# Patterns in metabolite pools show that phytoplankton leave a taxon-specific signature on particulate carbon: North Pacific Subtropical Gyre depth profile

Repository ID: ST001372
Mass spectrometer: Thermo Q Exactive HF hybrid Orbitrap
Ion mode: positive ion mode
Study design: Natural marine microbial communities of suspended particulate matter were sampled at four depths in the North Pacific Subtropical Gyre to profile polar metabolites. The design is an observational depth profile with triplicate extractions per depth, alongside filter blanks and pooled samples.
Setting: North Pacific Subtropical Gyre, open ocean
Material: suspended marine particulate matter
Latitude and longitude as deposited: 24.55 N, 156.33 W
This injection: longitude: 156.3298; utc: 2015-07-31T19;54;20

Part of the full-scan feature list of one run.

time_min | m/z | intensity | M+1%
7.05 | 110.060 | 9.2e4 | -
7.05 | 96.045 | 6.9e4 | -
7.06 | 141.047 | 1.5e5 | -
7.06 | 261.110 | 1.1e5 | -
7.07 | 239.128 | 8.9e4 | -
7.07 | 163.076 | 7.2e4 | -
7.07 | 245.136 | 4.8e4 | -
7.07 | 269.045 | 4.0e4 | -
7.08 | 456.275 | 2.5e5 | 26
7.08 | 231.116 | 4.6e4 | -
7.08 | 292.191 | 4.0e4 | -
7.10 | 419.207 | 6.9e4 | 25
7.10 | 156.991 | 1.4e5 | -
7.12 | 225.055 | 5.4e4 | -
7.13 | 148.106 | 6.8e4 | -
7.13 | 223.138 | 6.7e4 | -
7.14 | 111.021 | 2.7e5 | -
7.15 | 123.046 | 7.7e4 | -
7.15 | 111.044 | 5.4e5 | -
7.15 | 129.055 | 2.8e5 | -
7.15 | 195.123 | 2.3e5 | 8
7.15 | 99.045 | 2.2e5 | -
7.15 | 126.055 | 9.7e4 | -
7.15 | 113.024 | 8.7e4 | -
7.15 | 110.061 | 7.4e4 | -
7.15 | 316.228 | 5.7e4 | 27
7.15 | 315.158 | 4.0e4 | -
7.16 | 111.021 | 3.0e5 | -
7.17 | 318.264 | 5.9e4 | -
7.19 | 216.097 | 5.1e4 | -
7.19 | 637.309 | 4.2e4 | -
7.20 | 127.039 | 4.3e5 | -
7.20 | 141.047 | 1.5e5 | -
7.20 | 111.044 | 6.5e4 | -
7.20 | 129.055 | 6.4e4 | -
7.20 | 453.344 | 5.4e4 | 45
7.21 | 412.291 | 4.4e4 | -
7.21 | 253.144 | 4.2e4 | -
7.21 | 212.165 | 2.3e5 | 14
7.21 | 230.175 | 2.2e5 | 15
7.21 | 275.233 | 5.4e4 | -
7.22 | 156.991 | 1.3e5 | -
7.22 | 231.116 | 4.7e4 | -
7.22 | 181.122 | 4.4e4 | -
7.23 | 209.060 | 6.5e4 | -
7.23 | 201.185 | 5.6e4 | -
7.24 | 111.021 | 2.9e5 | -
7.25 | 158.154 | 5.7e5 | 8
7.25 | 188.564 | 1.2e5 | -
7.25 | 419.207 | 8.6e4 | 31
7.25 | 290.620 | 4.7e4 | 39
7.26 | 401.197 | 5.1e4 | -
7.26 | 187.169 | 4.8e4 | -
7.26 | 436.234 | 4.3e4 | -
7.26 | 123.046 | 7.9e4 | -
7.26 | 287.141 | 4.8e4 | -
7.27 | 169.159 | 5.3e4 | -
7.29 | 111.044 | 3.4e5 | -
7.29 | 141.047 | 1.7e5 | -
7.29 | 195.123 | 1.7e5 | -
7.29 | 113.024 | 8.9e4 | -
7.29 | 126.055 | 7.8e4 | -
7.29 | 99.045 | 7.6e4 | -
7.29 | 96.045 | 6.2e4 | -
7.29 | 110.060 | 5.9e4 | -
7.32 | 421.223 | 1.1e5 | 24
7.32 | 403.212 | 5.5e4 | -
7.32 | 342.264 | 6.8e4 | -
7.34 | 156.991 | 1.5e5 | -
7.34 | 315.265 | 6.0e4 | -
7.34 | 191.107 | 4.0e4 | -
7.35 | 123.046 | 8.6e4 | -
7.37 | 156.991 | 1.3e5 | -
7.37 | 323.186 | 4.0e4 | -
7.38 | 539.286 | 7.5e4 | 35
7.38 | 216.196 | 6.4e4 | -
7.38 | 187.169 | 5.6e4 | -
7.38 | 584.344 | 4.8e4 | 41
7.38 | 223.064 | 4.2e4 | -
7.39 | 129.055 | 3.3e5 | -
7.39 | 195.123 | 2.1e5 | -
7.39 | 141.047 | 2.0e5 | -
7.39 | 99.045 | 1.9e5 | -
7.39 | 113.060 | 1.7e5 | -
7.39 | 110.061 | 1.4e5 | -
7.39 | 113.024 | 1.4e5 | -
7.39 | 126.055 | 1.3e5 | -
7.39 | 96.045 | 9.9e4 | -
7.39 | 115.039 | 9.8e4 | -
7.39 | 124.040 | 9.3e4 | 15
7.39 | 169.159 | 6.7e4 | -
7.39 | 168.066 | 6.6e4 | -
7.39 | 561.268 | 6.5e4 | 25
7.39 | 128.071 | 5.5e4 | -
7.39 | 145.050 | 5.2e4 | -
7.39 | 125.060 | 5.0e4 | -
7.39 | 143.070 | 4.1e4 | -
7.39 | 328.106 | 4.5e5 | 11
7.39 | 190.050 | 1.1e5 | -
7.39 | 373.164 | 8.1e4 | 21
7.40 | 223.097 | 2.6e5 | 13
7.40 | 344.101 | 1.1e5 | 11
7.40 | 123.046 | 8.0e4 | -
7.40 | 329.109 | 6.1e4 | -
7.41 | 188.564 | 1.3e5 | -
7.41 | 237.185 | 8.6e4 | 17
7.42 | 156.991 | 1.4e5 | -
7.42 | 185.154 | 4.3e4 | -
7.43 | 500.380 | 8.6e4 | 22
7.44 | 225.015 | 9.3e4 | -
7.44 | 118.069 | 5.7e4 | -
7.44 | 406.223 | 5.1e4 | -
7.45 | 216.096 | 5.2e4 | -
7.46 | 195.123 | 1.4e5 | -
7.47 | 316.227 | 1.3e5 | 21
7.48 | 201.131 | 7.7e4 | -
7.48 | 171.006 | 5.4e4 | -
7.50 | 220.079 | 2.6e5 | 14
7.50 | 207.552 | 1.1e5 | -
7.50 | 111.044 | 4.0e5 | -
7.50 | 201.185 | 3.8e5 | 11
7.50 | 141.047 | 2.6e5 | -
7.50 | 199.566 | 2.3e5 | -
7.50 | 129.055 | 1.7e5 | -
7.50 | 110.060 | 1.2e5 | -
7.50 | 96.045 | 1.1e5 | -
7.50 | 99.045 | 1.1e5 | -
7.50 | 126.055 | 1.1e5 | -
7.50 | 105.044 | 1.1e5 | -
7.50 | 115.039 | 1.0e5 | -
7.50 | 165.164 | 9.3e4 | -
7.50 | 183.175 | 8.6e4 | -
7.50 | 260.114 | 8.6e4 | -
7.50 | 113.024 | 8.0e4 | -
7.50 | 109.102 | 7.9e4 | -
7.50 | 98.061 | 6.6e4 | -
7.50 | 112.076 | 6.3e4 | -
7.50 | 300.106 | 5.1e4 | -
7.51 | 111.021 | 3.0e5 | -
7.51 | 286.157 | 1.3e5 | -
7.52 | 195.123 | 1.3e5 | -
7.53 | 188.564 | 1.1e5 | -
7.54 | 237.185 | 6.8e4 | 20
7.54 | 314.212 | 4.4e4 | -
7.54 | 158.154 | 2.5e5 | 9
7.56 | 156.991 | 1.3e5 | -
7.57 | 484.270 | 9.7e4 | 33
7.57 | 398.254 | 5.2e4 | -
7.57 | 353.196 | 4.1e4 | -
7.58 | 573.253 | 1.5e5 | 29
7.59 | 568.297 | 2.8e5 | 26
7.59 | 551.271 | 6.4e4 | 28
7.59 | 172.170 | 5.2e4 | -
7.60 | 156.991 | 1.4e5 | -
7.61 | 127.039 | 3.5e5 | -
7.61 | 110.061 | 5.2e4 | -
7.64 | 127.039 | 3.3e5 | -
7.64 | 195.123 | 1.8e5 | -
7.64 | 126.055 | 7.1e4 | -
7.64 | 111.044 | 6.6e4 | -
7.64 | 231.116 | 6.5e4 | -
7.64 | 214.180 | 4.7e4 | -
7.65 | 111.021 | 2.9e5 | -
7.65 | 198.185 | 2.9e5 | 12
7.65 | 156.991 | 1.3e5 | -
7.67 | 141.047 | 2.9e5 | -
7.67 | 127.039 | 2.7e5 | -
7.67 | 127.050 | 1.1e5 | -
7.67 | 111.044 | 7.0e4 | -
7.67 | 129.055 | 5.3e4 | -
7.67 | 115.039 | 5.0e4 | -
7.67 | 168.066 | 4.6e4 | -
7.67 | 145.050 | 4.3e4 | -
7.68 | 269.117 | 7.2e4 | 32
7.69 | 417.228 | 5.0e5 | 26
7.69 | 353.211 | 1.5e5 | 23
7.69 | 371.222 | 1.2e5 | 24
7.69 | 399.217 | 1.1e5 | 23
7.69 | 289.631 | 4.3e4 | -
7.69 | 197.154 | 5.4e4 | -
7.69 | 183.140 | 4.4e4 | -
7.70 | 123.046 | 8.9e4 | -
7.70 | 302.233 | 9.2e4 | 16
7.71 | 156.991 | 1.4e5 | -
7.71 | 227.201 | 4.1e4 | -
7.73 | 316.227 | 2.6e5 | 21
7.73 | 127.039 | 5.8e5 | -
7.73 | 111.044 | 1.4e5 | -
7.73 | 339.069 | 1.2e5 | 13
7.73 | 231.116 | 1.1e5 | -
7.73 | 99.045 | 8.6e4 | -
7.73 | 126.055 | 5.4e4 | -
7.74 | 274.090 | 5.6e5 | 24
7.74 | 278.027 | 3.0e5 | 11
7.74 | 294.000 | 1.5e5 | 11
7.74 | 189.060 | 1.4e5 | 18
7.74 | 195.550 | 1.2e5 | -
7.74 | 282.076 | 8.4e4 | -
7.74 | 175.535 | 5.7e4 | -
7.74 | 195.051 | 5.6e4 | -
